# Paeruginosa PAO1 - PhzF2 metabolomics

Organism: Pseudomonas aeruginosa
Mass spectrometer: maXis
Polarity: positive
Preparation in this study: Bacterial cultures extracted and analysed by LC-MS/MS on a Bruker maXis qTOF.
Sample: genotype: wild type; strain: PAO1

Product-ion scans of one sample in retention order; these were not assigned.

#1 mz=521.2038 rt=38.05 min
 m/z (Th)   rel_int
  105.033        11
  111.044         5
  123.046         9
  125.164         3
  137.094         3
  165.092         4
  169.052         3
  177.091       100
  178.096        15
  179.096         4
  183.059         3
  183.116         4
  223.065         5
  225.039         2
  261.227         3
  270.240         3
  290.176         3
  300.070         2
  345.131         7
  345.211         4
  346.133         2
  377.196         6
  378.210         4
  385.276         3
  399.177        13
  400.178         8
  407.206         4
  433.257         3
  475.322         3
  491.255         3
  519.261         5
  519.306         4
  519.386         3

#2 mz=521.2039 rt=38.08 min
 m/z (Th)   rel_int
  105.034        14
  106.041         4
  123.044        11
  139.076         4
  159.971         4
  167.052         4
  177.092       100
  178.095        10
  179.099         4
  183.067         5
  196.064         4
  206.087         4
  207.033         4
  223.068         8
  225.057         4
  254.217         4
  270.314         3
  281.045         4
  313.282         5
  314.092         4
  345.127         4
  377.189         5
  392.227         4
  399.178        14
  400.185         9
  452.251         6
  457.344         4
  498.958         4
  517.760         4
  519.322         6
  519.378         3

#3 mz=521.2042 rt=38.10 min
 m/z (Th)   rel_int
   66.025         4
  105.033        15
  123.046         4
  124.047         4
  129.999         5
  135.000         4
  166.854         4
  177.092       100
  178.099        16
  179.064         5
  223.065        12
  224.065         3
  225.043         4
  246.041         4
  270.322         5
  271.137         4
  296.328         4
  298.346         3
  299.057         7
  320.866         4
  345.133         5
  377.198         4
  378.194         4
  399.176         8
  400.175         4
  423.213         4
  442.799         4
  513.227         4
  518.368         3

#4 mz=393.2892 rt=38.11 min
 m/z (Th)   rel_int
  105.073        33
  149.024       100
  150.025        38
  167.044        38
  233.096        30
  281.168        20
  391.191        35

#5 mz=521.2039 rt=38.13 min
 m/z (Th)   rel_int
  105.034         6
  123.044         6
  135.000         7
  153.004         7
  158.969         6
  177.092       100
  178.097        17
  194.974         6
  195.041         6
  209.040         7
  223.061         6
  224.064         7
  225.047         6
  226.049         4
  232.045         7
  250.918         7
  252.876         9
  267.011         8
  281.049        10
  299.071        12
  345.135         5
  346.133         6
  377.207         9
  378.212         7
  399.176        21
  405.221         6
  518.190         7
  518.376         5
  519.361         5
  519.460         7

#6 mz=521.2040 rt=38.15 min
 m/z (Th)   rel_int
  121.104         6
  125.095         5
  156.136         5
  169.078         6
  177.092       100
  178.095        14
  223.061        16
  246.030         4
  252.868         8
  298.348         4
  299.062         4
  316.195         5
  317.200         5
  344.967         6
  345.128         5
  347.177         7
  377.185         5
  399.176        17
  401.217         5
  403.275         6
  491.233         5
  518.373         5
  518.559         5
  519.209         6
  519.279         4
  519.332         4
  519.351         4

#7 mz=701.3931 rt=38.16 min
 m/z (Th)   rel_int
  149.047         9
  158.965        12
  223.063        13
  225.062        11
  226.951       100
  227.957         8
  265.247         8
  266.998         8
  281.052         8
  285.013         8
  294.940         8
  299.061        11
  300.063         9
  301.057        12
  315.108        17
  339.288        84
  340.295        10
  341.021         8
  355.070        49
  356.072        15
  359.028        13
  360.032         8
  362.928        37
  364.257        12
  371.104        16
  373.092        11
  385.217         8
  409.297        33
  410.297        12
  429.089        21
  430.913        10
  503.252        10
  531.274        21
  555.344        16
  556.352         8
  563.551         9

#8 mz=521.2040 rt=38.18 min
 m/z (Th)   rel_int
  123.044         9
  171.028         8
  177.093       100
  178.097        23
  179.096         8
  281.045         7
  298.347         7
  309.188         9
  320.236         8
  323.174         7
  345.137         7
  346.139         7
  352.281         8
  356.075         8
  377.199         9
  399.180        41
  400.177        14
  519.423         5

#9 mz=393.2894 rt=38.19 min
 m/z (Th)   rel_int
   89.931        41
  120.052        46
  149.026       100
  209.112        54
  264.266        43
  331.673        41
  391.196        30

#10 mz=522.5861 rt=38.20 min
 m/z (Th)   rel_int
  105.034        11
  106.044         9
  123.044         7
  131.072         7
  141.114         7
  158.961         7
  162.050         7
  177.091       100
  178.097        17
  184.893         4
  196.175         7
  225.047         6
  249.148         7
  277.146         7
  298.346        13
  317.031         6
  317.204         6
  339.289         5
  345.134         5
  399.176        11
  400.192         6
  452.819         6
  485.407         6
  520.306         6
  520.559         5
  520.591         9

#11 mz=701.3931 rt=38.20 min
 m/z (Th)   rel_int
  149.045         9
  158.964        17
  223.063        16
  224.063        10
  225.038        16
  226.953       100
  265.258        11
  266.298         9
  279.272         9
  285.005        18
  294.938        24
  297.090        10
  299.064        28
  311.256        11
  313.281        11
  315.105        43
  339.289        68
  340.296        11
  341.023         9
  355.070        64
  356.071        28
  359.032        11
  364.263        19
  371.102        30
  372.103        11
  373.096        13
  409.295        71
  410.298        11
  429.086        21
  430.091        11
  430.912        12
  503.250        15
  531.287        15
  532.276        16
  555.345        23
  556.348        12

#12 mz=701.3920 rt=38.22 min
 m/z (Th)   rel_int
  135.118         8
  158.965        12
  184.076         8
  223.063        35
  224.067         8
  226.952       100
  227.954         7
  294.940         7
  297.080        16
  299.063        15
  300.064         8
  315.106        28
  339.288        79
  340.294        22
  355.073        45
  356.070        18
  357.066        14
  357.193         8
  359.027        24
  360.029         7
  362.928        17
  364.261        19
  371.104        20
  372.103        11
  409.292        64
  410.294        19
  429.091        14
  430.094        11
  430.909         8
  431.083         8
  503.248        20
  531.273        12
  532.287         7
  555.347        23
  563.538        13
  659.284         9

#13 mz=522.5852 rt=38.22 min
 m/z (Th)   rel_int
  105.034         9
  123.043        11
  123.121         6
  135.002         4
  148.965         6
  154.123         7
  162.902         6
  177.090       100
  178.089        23
  184.880         6
  231.131         6
  252.876         5
  269.209         6
  271.323         5
  298.344        11
  343.222         6
  345.131         9
  371.234         6
  377.193         8
  399.174        15
  440.197         6
  475.228         6
  483.293         7
  490.343         6
  520.584         5
  520.655         7

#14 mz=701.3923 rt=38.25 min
 m/z (Th)   rel_int
  149.043        10
  158.965        10
  223.065        30
  224.068        12
  225.063        14
  226.952        76
  261.255        11
  279.270        12
  281.052        14
  294.941        17
  297.081        11
  299.063        23
  311.259        14
  315.106        41
  339.290        76
  340.293        19
  355.069       100
  356.072        18
  357.076        16
  359.027        16
  360.024        12
  362.925        26
  364.264        15
  371.102        30
  372.104        22
  409.292        89
  410.294        32
  411.299        11
  429.086        17
  430.089        12
  503.249        41
  531.278        13
  555.347        26
  556.357        12
  561.523        15
  699.532        12

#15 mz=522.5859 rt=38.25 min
 m/z (Th)   rel_int
   75.021        10
  105.033        21
  123.048         9
  133.085         8
  134.087         9
  161.080         8
  161.143        13
  177.091       100
  178.093        20
  179.095         6
  256.113         8
  259.184         8
  266.284         8
  270.977        10
  275.021         8
  286.196         8
  298.348         8
  317.179         8
  339.286         6
  345.127        14
  399.181        23
  400.192        14
  423.258         9
  461.283         6
  514.616         8
  519.360         6
  520.390        10
  520.815         8
  521.058         6

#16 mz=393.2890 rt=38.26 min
 m/z (Th)   rel_int
  149.024       100
  184.067        26
  184.175        25
  242.204        26
  264.273        25
  275.120        23
  333.213        23
  391.148        30
  391.270        27

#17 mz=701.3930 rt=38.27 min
 m/z (Th)   rel_int
  135.115        17
  223.065        31
  226.953       100
  239.096        10
  281.052        13
  282.054        10
  294.938        16
  297.084        19
  298.082        10
  299.063        15
  315.106        80
  316.110        15
  339.290        91
  340.296        25
  341.018        11
  355.070        83
  356.069        15
  357.068        19
  359.028        27
  362.928        42
  364.259        17
  371.102        22
  372.100        18
  409.293        93
  410.298        14
  411.300        11
  429.091        23
  430.086        14
  430.910        10
  503.246        71
  504.247        16
  505.248        10
  555.352        23
  556.359        11
  561.525        14
  563.526        13

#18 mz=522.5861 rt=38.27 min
 m/z (Th)   rel_int
  105.037        19
  111.044         5
  177.091       100
  178.098         8
  179.098         6
  182.965         5
  183.102         5
  208.001         7
  253.191         7
  270.326         5
  297.356         5
  298.348         4
  299.072         5
  299.351         4
  313.173         5
  337.163         6
  345.130         8
  377.204         3
  385.178         5
  399.180         8
  520.410         4
  520.536         4

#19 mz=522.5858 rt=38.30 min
 m/z (Th)   rel_int
   95.088        10
  105.034        33
  106.037        12
  123.042        20
  124.050        10
  155.013        12
  177.091       100
  178.096        10
  257.091        12
  270.314        11
  388.710        11
  399.179        17
  400.180        15
  437.223        11
  507.334        11
  520.455        10

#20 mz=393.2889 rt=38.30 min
 m/z (Th)   rel_int
  147.119        77
  149.025        69
  178.126       100
  184.072        73
  227.203        73
  281.172        77
  303.182        73
  357.194        88
  391.202        73
  391.242        50

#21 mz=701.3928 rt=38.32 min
 m/z (Th)   rel_int
  149.047        18
  158.965        17
  223.063        29
  225.062        10
  226.952        84
  279.268        11
  281.054        20
  285.010         9
  297.086        11
  299.064        25
  315.105        47
  339.290        72
  340.291        25
  341.019        10
  341.290        10
  346.997        10
  355.070       100
  356.072        23
  357.067        19
  359.033        17
  362.924        15
  364.259        16
  371.100        34
  372.106        12
  409.292        81
  410.294        22
  429.089        28
  430.090        14
  430.910        13
  431.084        16
  445.119        12
  503.252        34
  504.248        14
  555.350        42
  556.358        11
  563.540        10

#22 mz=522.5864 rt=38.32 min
 m/z (Th)   rel_int
   96.943         7
  105.033        12
  109.102         6
  123.049         9
  177.092       100
  178.096         4
  200.954         4
  205.084         7
  205.197         6
  227.200        10
  298.349         6
  317.179         6
  339.285         5
  340.288         6
  345.129        14
  377.191         5
  399.182         7
  479.044         7
  497.329         6
  520.687         7

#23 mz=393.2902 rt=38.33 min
 m/z (Th)   rel_int
  113.096        83
  123.079        48
  149.023       100
  153.090        44
  158.108        46
  167.034        44
  272.983        40
  278.089        40
  373.268        35

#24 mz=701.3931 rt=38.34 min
 m/z (Th)   rel_int
  158.966        14
  167.055        11
  223.064        34
  226.952       100
  227.044        10
  266.995        10
  279.275         8
  281.052        14
  285.009         9
  294.940        14
  297.083        19
  299.061        17
  300.062        10
  313.276         8
  315.105        24
  316.105        11
  339.289        52
  340.289        32
  355.069        93
  356.072        27
  357.073         9
  359.029        26
  362.930        17
  364.255         8
  365.259         9
  371.101        27
  372.099        11
  373.093        13
  409.294        66
  410.295        18
  429.088        19
  431.086         8
  445.124        10
  503.248        22
  504.253         9
  555.347        20

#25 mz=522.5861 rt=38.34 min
 m/z (Th)   rel_int
  105.032         6
  123.042         5
  176.971         6
  177.092       100
  178.094        17
  189.135         6
  223.066         5
  270.320         5
  280.902         5
  298.344         5
  299.059         6
  338.252         5
  339.282         7
  345.132         9
  377.196         5
  397.347         6
  399.179        12
  400.178         4
  444.273         5
  463.338         6
  480.233         6
  519.388         5
  520.555         6

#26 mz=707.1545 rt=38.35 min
 m/z (Th)   rel_int
  109.100        21
  149.046        36
  158.966        33
  184.073        34
  223.070        32
  224.065        26
  225.063        32
  226.952        75
  267.004        31
  283.053        22
  283.156        22
  285.013        27
  299.073        26
  339.297        26
  340.297        21
  341.309        25
  342.026        25
  355.076       100
  356.069        71
  357.071        86
  358.075        48
  359.028        27
  359.066        23
  365.259        29
  371.100        44
  372.104        31
  374.100        28
  429.084        27
  430.095        22
  430.931        21
  431.083        25
  521.434        29
  522.418        32
  563.537        32
  703.419        40
  704.427        39

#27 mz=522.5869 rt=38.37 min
 m/z (Th)   rel_int
  105.030         8
  123.047         8
  133.088         8
  147.115        11
  177.091       100
  178.093        14
  252.176        11
  264.260         8
  270.317         8
  277.109         8
  299.362         8
  353.293        10
  377.209         8
  391.199         9
  399.172        15
  497.835         8
  520.376         6
  520.487        11
  520.583         9

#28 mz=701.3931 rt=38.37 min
 m/z (Th)   rel_int
  135.116        11
  158.966        25
  167.055        12
  221.088        12
  223.064        33
  224.066        17
  225.047        21
  226.953        97
  227.952        10
  240.098        11
  279.273        17
  294.941        16
  297.088        21
  299.064        20
  315.105        45
  339.290       100
  341.020        15
  355.072        95
  356.073        33
  357.068        25
  359.032        23
  360.031        15
  361.026        10
  362.929        28
  364.262        26
  365.268        10
  371.102        53
  373.100        12
  409.292        58
  429.089        38
  430.089        16
  438.281        11
  445.116        23
  447.121        10
  503.247        20
  555.356        11

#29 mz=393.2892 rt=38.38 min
 m/z (Th)   rel_int
  109.102        40
  137.060        46
  149.025       100
  150.026        52
  241.097        38
  245.751        37
  259.168        44
  305.225        38
  391.235        40
  391.270        31

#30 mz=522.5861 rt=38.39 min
 m/z (Th)   rel_int
  105.036        14
  123.044        29
  149.043        14
  177.093       100
  178.096        18
  179.147        14
  184.896        16
  211.104        15
  239.122        15
  252.871        17
  298.349        18
  339.296        17
  341.296        12
  345.129        20
  377.198        23
  399.170        12
  519.286        14
  519.342        10
  520.087        13

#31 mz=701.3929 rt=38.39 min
 m/z (Th)   rel_int
  158.966        12
  223.066        31
  224.065        17
  225.043         8
  226.952        75
  279.271         7
  285.012        15
  294.941        18
  297.083        12
  299.064        34
  301.056         7
  308.294         7
  315.104        23
  333.121         8
  339.291        89
  340.291        19
  341.015         9
  355.070       100
  356.072        33
  357.065        19
  359.028        17
  361.027        13
  362.926        38
  364.258        18
  371.101        38
  372.101        16
  373.100        14
  374.080         8
  409.293        28
  410.297        13
  429.089        22
  430.088        10
  431.095        10
  503.247        16
  561.519         7
  563.533        11

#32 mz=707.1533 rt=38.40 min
 m/z (Th)   rel_int
  144.077        22
  169.037        22
  169.057        31
  184.076        39
  223.066        54
  224.060        37
  226.954        45
  242.926        23
  261.089        23
  267.005        23
  287.004        52
  297.082        32
  299.059        48
  301.063        32
  317.105        21
  339.301        22
  340.294        64
  341.032        21
  342.017        29
  343.015        56
  355.066        78
  356.070        59
  357.070       100
  358.071        63
  359.031        34
  360.027        26
  361.023        38
  362.068        21
  372.099        42
  373.107        46
  374.105        54
  430.089        29
  431.089        60
  447.127        29
  563.540        29
  564.536        29

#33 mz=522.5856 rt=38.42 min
 m/z (Th)   rel_int
   93.073         8
  105.034         9
  106.037         9
  111.044         7
  117.060         9
  124.094        10
  124.997         9
  137.055         8
  177.092       100
  178.096        17
  191.035         8
  196.178         9
  232.102         8
  270.329         9
  298.355        13
  341.196         6
  345.131        13
  377.192         6
  399.178        20
  400.187        14
  512.273         9
  520.274        10
  520.332         9
  520.447         6

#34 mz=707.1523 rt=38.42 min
 m/z (Th)   rel_int
  156.181        23
  158.963        36
  169.065        22
  170.054        22
  207.030        26
  211.006        26
  223.067        54
  224.066        48
  225.056        53
  226.953        83
  228.960        34
  286.017        57
  297.075        41
  299.063        56
  300.067        64
  311.253        23
  314.120        22
  337.106        34
  339.289        62
  341.291        32
  355.069        70
  356.069       100
  357.068        60
  358.069        73
  359.026        29
  371.100        25
  373.096        35
  374.091        33
  429.088        29
  430.093        78
  431.085        57
  432.092        42
  439.296        26
  455.291        25
  563.544        40
  705.516        26

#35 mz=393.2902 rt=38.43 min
 m/z (Th)   rel_int
  149.024       100
  184.069        34
  193.082        28
  252.059        36
  335.179        28
  349.230        28
  388.984        30
  391.196        22
  393.296        33

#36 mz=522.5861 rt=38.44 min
 m/z (Th)   rel_int
  105.034        16
  123.041        10
  157.047         9
  177.091       100
  178.094        25
  200.950        11
  223.076         7
  235.102         9
  270.313         7
  298.345        13
  302.985         9
  343.237        10
  345.129         9
  377.202        13
  378.197         9
  399.180        22
  400.182        14
  421.252         9
  518.742         9
  519.354        15
  520.577        11

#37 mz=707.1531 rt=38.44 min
 m/z (Th)   rel_int
  135.116        26
  150.046        20
  165.160        20
  184.075        20
  223.063        31
  224.064        31
  226.951        74
  281.051        54
  282.061        29
  287.019        33
  297.082        38
  299.063        60
  300.070        21
  301.062        60
  340.293        39
  341.303        31
  355.072        46
  356.068        80
  357.068       100
  358.072        37
  359.028        40
  361.026        25
  362.032        26
  371.107        33
  372.100        39
  373.096        30
  374.105        39
  379.071        22
  429.088        65
  430.091        35
  431.096        57
  521.428        24
  563.528        35
  564.547        34
  616.137        27
  705.168        28

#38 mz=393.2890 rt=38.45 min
 m/z (Th)   rel_int
  125.033        69
  149.025        72
  150.025        59
  159.115        59
  184.073       100
  225.050        59
  357.205        62
  387.405        59
  391.205        62

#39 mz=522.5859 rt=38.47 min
 m/z (Th)   rel_int
  105.034        16
  133.085        13
  177.091       100
  178.096        18
  221.133        16
  229.008        14
  260.058        14
  260.167        14
  270.318        10
  271.324        12
  295.234        14
  298.262        14
  298.361        13
  314.285        16
  339.290        28
  345.134        25
  388.138        13
  399.158        14
  400.192        12

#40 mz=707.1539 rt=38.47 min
 m/z (Th)   rel_int
  184.073        27
  197.224        18
  223.065        47
  224.066        28
  225.058        42
  226.951        38
  227.955        31
  280.266        34
  281.054        37
  284.040        29
  297.080        19
  298.084        25
  299.064        48
  300.070        43
  303.054        23
  339.289        36
  355.071        35
  356.073       100
  357.066        85
  358.064        46
  359.023        39
  359.072        46
  360.030        19
  361.027        44
  362.029        27
  371.108        24
  372.108        35
  373.100        38
  411.212        26
  412.131        19
  429.088        23
  430.094        19
  431.090        52
  433.085        30
  447.114        22
  563.533        26
